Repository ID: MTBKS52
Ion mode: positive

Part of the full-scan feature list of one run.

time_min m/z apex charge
4.42 791.188 4.7e1 -
4.42 625.764 2.9e1 -
4.42 340.045 2.3e1 -
4.43 841.124 6.6e1 -
4.43 219.099 4.7e1 -
4.43 1464.294 3.7e1 1
4.43 680.099 3.5e1 -
4.43 159.958 1.4e1 -
4.45 804.414 1.3e1 -
4.47 611.164 4.4e1 -
4.47 577.143 2.6e1 -
4.47 111.982 2.1e1 -
4.47 112.958 1.9e1 -
4.47 518.207 1.4e1 -
4.47 112.019 1.5e1 -
4.48 579.172 7.4e1 1
4.48 141.957 3.7e1 -
4.50 593.148 3.7e1 -
4.50 772.204 2.8e1 -
4.50 434.089 1.4e1 -
4.50 803.225 1.3e1 -
4.51 771.212 7.1e1 -
4.51 128.950 5.0e1 -
4.51 515.223 1.4e1 -
4.51 114.076 1.2e1 -
4.52 685.147 3.4e1 -
4.53 715.136 4.1e1 -
4.53 186.959 4.0e1 -
4.53 154.987 1.7e1 -
4.53 171.997 1.6e1 -
4.54 110.018 1.6e1 -
4.57 112.015 2.4e1 -
4.57 100.507 1.3e1 -
4.58 609.173 4.1e1 -
4.59 789.209 2.9e1 -
4.59 114.972 1.6e1 -
4.61 130.967 6.6e1 -
4.61 581.144 4.1e1 -
4.63 141.956 3.7e1 -
4.63 163.133 5.2e1 -
4.63 342.214 3.6e1 -
4.65 611.165 2.7e1 -
4.65 756.306 1.6e1 -
4.66 520.195 7.0e1 -
4.66 543.181 6.4e1 -
4.66 759.217 5.2e1 -
4.66 669.166 4.4e1 -
4.66 143.106 1.9e1 -
4.66 110.016 1.5e1 -
4.68 128.954 5.3e1 -
4.68 545.187 3.3e1 -
4.68 165.058 1.9e1 -
4.68 115.966 1.7e1 -
4.68 790.200 1.7e1 -
4.69 111.985 1.6e1 -
4.69 561.177 1.5e1 -
4.70 577.155 5.1e1 -
4.71 112.013 1.9e1 -
4.72 596.165 3.1e1 -
4.73 557.163 3.4e1 -
4.73 625.158 3.3e1 -
4.74 831.231 5.1e1 -
4.74 388.145 1.5e1 -
4.74 145.931 1.7e1 -
4.75 141.960 5.1e1 -
4.76 479.109 6.5e1 -
4.77 154.993 1.3e1 -
4.78 623.227 2.0e1 -
4.79 788.194 1.4e1 -
4.79 128.951 6.2e1 -
4.79 159.961 1.3e1 -
4.80 577.153 6.6e1 -
4.80 186.956 3.7e1 -
4.81 114.972 1.3e1 -
4.82 100.507 1.3e1 -
4.82 154.993 1.3e1 -
4.83 145.928 1.4e1 -
4.85 854.139 7.3e1 -
4.85 805.218 7.3e1 -
4.85 147.046 4.2e1 -
4.85 839.164 2.1e1 -
4.85 763.187 4.9e1 1
4.85 834.220 1.4e1 -
4.86 1571.428 4.2e1 -
4.86 813.180 3.3e1 -
4.86 815.188 3.1e1 -
4.86 782.676 2.1e1 -
4.86 798.654 1.7e1 -
4.86 1626.347 1.6e1 -
4.87 1542.421 5.1e1 -
4.87 797.662 4.2e1 -
4.87 771.859 4.2e1 -
4.87 1594.337 4.2e1 1
4.87 812.662 3.6e1 -
4.87 414.063 2.2e1 -
4.88 785.190 3.1e1 -
4.88 824.651 2.1e1 -
4.88 783.655 1.4e1 -
4.89 770.195 4.1e1 -
4.90 826.146 4.1e1 -
